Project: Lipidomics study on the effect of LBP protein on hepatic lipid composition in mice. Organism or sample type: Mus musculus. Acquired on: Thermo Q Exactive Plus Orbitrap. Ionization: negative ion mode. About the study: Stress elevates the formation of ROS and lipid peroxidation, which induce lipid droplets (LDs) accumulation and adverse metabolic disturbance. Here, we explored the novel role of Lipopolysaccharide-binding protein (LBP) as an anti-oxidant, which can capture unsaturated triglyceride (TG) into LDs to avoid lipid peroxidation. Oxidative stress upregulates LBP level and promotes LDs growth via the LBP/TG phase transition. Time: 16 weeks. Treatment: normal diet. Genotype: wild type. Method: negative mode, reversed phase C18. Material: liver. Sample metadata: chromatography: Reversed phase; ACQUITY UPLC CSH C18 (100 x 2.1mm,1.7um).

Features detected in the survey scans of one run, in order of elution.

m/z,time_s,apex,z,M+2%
252.7759,1350,3.4e4,-,-
527.3920,1351,3.3e4,-,-
758.7618,1351,3.2e4,-,-
786.7761,1352,3.8e4,-,-
402.6788,1352,3.7e4,-,-
380.9206,1352,3.2e4,-,-
780.7591,1354,5.0e4,-,-
742.7877,1356,3.9e4,-,-
215.0236,1356,3.5e4,-,-
796.7341,1358,3.4e4,-,-
493.6151,1358,3.3e4,-,-
257.2103,1359,3.9e4,-,-
667.8114,1362,3.4e4,-,-
632.8136,1363,4.7e4,-,-
842.7911,1363,4.7e4,-,-
214.9922,1363,3.3e4,-,-
327.9190,1363,3.2e4,-,-
217.1108,1366,3.6e4,-,-
528.8655,1369,3.6e4,-,-
359.8694,1370,3.6e4,-,-
674.8004,1373,3.8e4,-,-
501.8567,1373,3.5e4,-,-
215.0236,1374,4.7e4,-,-
754.8216,1374,3.8e4,-,-
387.8745,1374,3.2e4,-,-
257.2103,1374,3.2e4,-,-
493.6154,1377,4.1e4,-,-
588.6874,1377,3.9e4,-,-
214.9923,1378,4.5e4,-,-
599.8253,1378,3.4e4,-,-
406.8779,1381,3.8e4,-,-
354.9550,1381,3.3e4,-,-
438.8711,1381,3.3e4,-,-
515.8933,1382,4.2e4,-,-
463.8496,1382,3.3e4,-,-
402.6786,1384,3.8e4,-,-
298.9092,1387,3.7e4,-,-
243.0857,1389,3.8e4,-,-
255.8420,1394,3.8e4,-,-
255.1946,1394,3.3e4,-,-
215.0635,1396,4.3e4,-,-
520.8287,1396,3.9e4,-,-
214.9490,1400,4.1e4,-,-
667.8127,1401,3.2e4,-,-
588.6876,1402,3.9e4,-,-
217.1057,1402,3.9e4,-,-
377.2704,1402,3.7e4,-,-
336.8565,1405,3.7e4,-,-
599.8248,1405,3.3e4,-,-
215.0272,1412,3.3e4,-,-
214.9519,1413,3.7e4,-,-
493.6156,1413,3.3e4,-,-
325.2360,1415,3.2e4,-,-
308.9328,1417,3.7e4,-,-
513.3403,1421,3.2e4,-,-
380.9202,1423,3.4e4,-,-
316.0342,1425,3.7e4,-,-
786.7767,1429,4.1e4,-,-
